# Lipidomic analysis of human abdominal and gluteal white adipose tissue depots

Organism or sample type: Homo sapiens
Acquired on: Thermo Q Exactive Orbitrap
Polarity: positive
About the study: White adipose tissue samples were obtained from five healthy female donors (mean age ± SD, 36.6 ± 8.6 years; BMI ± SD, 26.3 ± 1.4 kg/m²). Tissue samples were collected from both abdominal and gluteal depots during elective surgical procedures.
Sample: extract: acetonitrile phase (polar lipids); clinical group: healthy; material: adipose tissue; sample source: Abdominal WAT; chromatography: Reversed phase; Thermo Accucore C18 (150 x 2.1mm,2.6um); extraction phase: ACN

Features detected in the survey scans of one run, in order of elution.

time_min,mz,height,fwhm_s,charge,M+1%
3.93,425.3384,4.5e5,13,-,-
3.93,381.3376,2.6e5,11,-,-
3.93,510.3567,1.4e5,13,-,-
3.93,492.8854,1.0e5,473,-,-
3.93,373.2958,8.7e4,273,-,-
3.93,302.2332,7.9e4,30,-,-
3.93,439.1514,7.7e4,109,-,-
3.93,417.8038,7.6e4,61,-,-
3.93,507.1390,5.7e4,19,-,-
3.98,484.4371,3.6e5,11,-,-
3.98,270.2797,2.4e5,16,-,-
3.98,338.3423,1.4e5,21,-,-
3.98,460.3644,9.9e4,51,-,-
3.98,453.3260,6.9e4,77,-,-
3.98,306.2432,5.7e4,43,-,-
3.98,505.8629,5.2e4,19,-,-
4.02,656.5104,4.8e5,11,-,-
4.02,341.3170,4.8e5,8,-,-
4.02,344.3166,4.2e5,11,-,-
4.02,366.2989,1.5e5,11,-,-
4.02,854.5234,1.1e5,11,-,-
4.02,353.3423,7.6e4,24,-,-
4.02,458.3490,5.7e4,59,-,-
4.02,492.3650,5.7e4,21,-,-
4.02,384.3479,5.1e4,40,-,-
4.07,369.3848,2.6e5,11,-,-
4.07,435.3702,1.7e5,27,-,-
4.07,755.5332,1.5e5,16,-,-
4.07,342.3738,7.1e4,67,-,-
4.11,647.3891,5.1e5,11,-,-
4.11,263.0087,5.0e5,11,-,-
4.11,650.4408,3.9e5,19,1,31
4.11,537.2731,3.1e5,11,-,-
4.11,298.3475,2.9e5,131,-,-
4.11,286.2298,2.9e5,13,-,-
4.11,314.3424,2.3e5,11,-,-
4.11,733.5199,2.2e5,11,2,74
4.15,772.4762,4.5e5,13,1,48
4.15,765.3742,4.1e5,13,-,-
4.15,391.3428,4.0e5,19,-,-
4.15,711.5069,3.4e5,11,2,71
4.15,355.3690,1.1e5,13,-,-
4.20,344.2974,4.9e5,11,-,-
4.20,400.3796,4.8e5,11,-,-
4.20,366.2793,4.7e5,11,-,-
4.20,689.4939,4.5e5,11,2,67
4.20,428.3746,3.4e5,11,-,-
4.20,440.3149,1.8e5,11,-,-
4.20,414.8684,8.6e4,136,-,-
4.20,430.8546,7.0e4,88,-,-
4.20,280.2358,6.7e4,69,-,-
4.20,411.1730,5.9e4,21,-,-
4.24,667.4805,5.3e5,11,2,78
4.24,518.3706,2.0e5,16,-,-
4.24,370.3689,8.1e4,11,-,-
4.24,513.4193,6.6e4,21,-,-
4.29,500.3597,6.6e5,11,-,-
4.29,562.3479,6.5e5,8,-,-
4.29,645.4676,6.4e5,13,2,75
4.29,270.3161,9.8e4,93,-,-
4.29,470.3510,6.3e4,42,-,-
4.33,376.3196,6.1e5,11,-,-
4.33,395.3279,6.0e5,11,-,-
4.33,326.3061,5.6e5,11,-,-
4.33,354.3375,5.5e5,11,-,-
4.33,371.1022,4.7e5,8,-,-
4.33,399.3953,3.1e5,11,-,-
4.33,336.3268,3.0e5,11,-,-
4.33,385.3795,1.5e5,16,-,-
4.33,257.1375,6.0e4,40,-,-
4.38,427.3900,2.7e5,13,-,-
4.38,352.2466,1.5e5,382,-,-
4.38,414.3225,7.8e4,13,-,-
4.38,374.0640,5.7e4,32,-,-
4.38,817.5746,5.4e4,27,-,-
4.38,252.2175,4.9e4,19,-,-
4.42,802.5232,4.6e5,11,-,-
4.42,537.2731,4.2e5,11,-,-
4.42,365.3464,7.2e4,13,-,-
4.42,486.3805,5.8e4,24,-,-
4.42,332.2802,4.7e4,24,-,-
4.46,426.3952,4.1e5,8,-,-
4.46,256.2641,3.1e5,19,-,-
4.46,864.7665,6.6e4,19,-,-
4.46,334.8764,6.3e4,51,-,-
4.46,544.4228,6.1e4,83,-,-
4.46,268.1995,6.1e4,40,-,-
4.51,432.3448,6.5e5,11,-,-
4.51,282.2798,2.5e5,16,-,-
4.51,356.3532,8.4e4,80,-,-
4.51,376.2705,5.2e4,16,-,-
4.55,385.2354,7.6e4,72,-,-
4.55,341.2695,4.8e4,16,-,-
4.60,546.3546,2.3e5,13,-,-
4.60,372.3482,5.5e4,19,-,-
4.64,513.3888,5.8e5,16,2,54
4.64,270.2797,5.5e5,11,-,-
4.64,398.3273,1.3e5,13,-,-
4.64,534.3892,1.3e5,48,-,-
4.69,491.3756,5.0e5,16,2,57
